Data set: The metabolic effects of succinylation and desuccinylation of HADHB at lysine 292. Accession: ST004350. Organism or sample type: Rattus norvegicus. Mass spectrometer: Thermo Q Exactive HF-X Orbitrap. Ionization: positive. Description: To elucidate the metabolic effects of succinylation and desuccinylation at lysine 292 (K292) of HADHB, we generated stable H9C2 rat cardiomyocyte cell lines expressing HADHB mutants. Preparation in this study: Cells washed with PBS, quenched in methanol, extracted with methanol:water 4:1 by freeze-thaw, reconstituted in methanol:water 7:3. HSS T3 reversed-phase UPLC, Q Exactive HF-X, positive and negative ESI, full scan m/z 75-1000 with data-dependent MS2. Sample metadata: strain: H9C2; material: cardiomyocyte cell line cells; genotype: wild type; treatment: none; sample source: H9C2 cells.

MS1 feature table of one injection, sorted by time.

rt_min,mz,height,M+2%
3.76,590.3161,1.5e6,-
3.76,271.1154,1.1e6,-
3.76,708.3745,8.3e5,-
3.76,325.2221,7.9e5,-
3.77,629.3507,2.8e6,-
3.77,621.5734,2.1e6,-
3.77,812.4238,1.4e6,-
3.77,342.2483,1.1e6,-
3.77,600.0721,8.8e5,-
3.78,604.0609,1.9e6,-
3.78,812.2255,1.2e6,-
3.78,600.5712,1.1e6,-
3.78,878.8010,8.3e5,-
3.80,204.1049,9.5e6,-
3.80,604.3075,3.0e6,-
3.80,136.0756,2.1e6,-
3.80,515.1706,1.6e6,-
3.80,450.2325,1.5e6,-
3.80,676.9561,1.2e6,-
3.80,601.3274,1.1e6,-
3.80,677.1548,9.3e5,-
3.80,329.1580,8.8e5,-
3.80,677.3625,8.7e5,-
3.81,577.0022,1.1e6,-
3.81,593.8171,9.5e5,-
3.81,558.2978,8.6e5,-
3.81,254.9931,8.2e5,-
3.82,593.1575,1.2e6,-
3.82,630.3403,1.1e6,-
3.83,169.0857,1.3e6,-
3.83,299.1871,1.1e6,-
3.83,369.1872,9.1e5,-
3.83,484.2670,7.9e5,-
3.85,575.2875,5.8e6,-
3.85,690.6240,3.3e6,-
3.85,597.2645,2.7e6,-
3.85,621.5653,1.5e6,-
3.85,112.5196,8.6e5,-
3.86,259.2025,2.0e6,-
3.86,486.2353,1.1e6,-
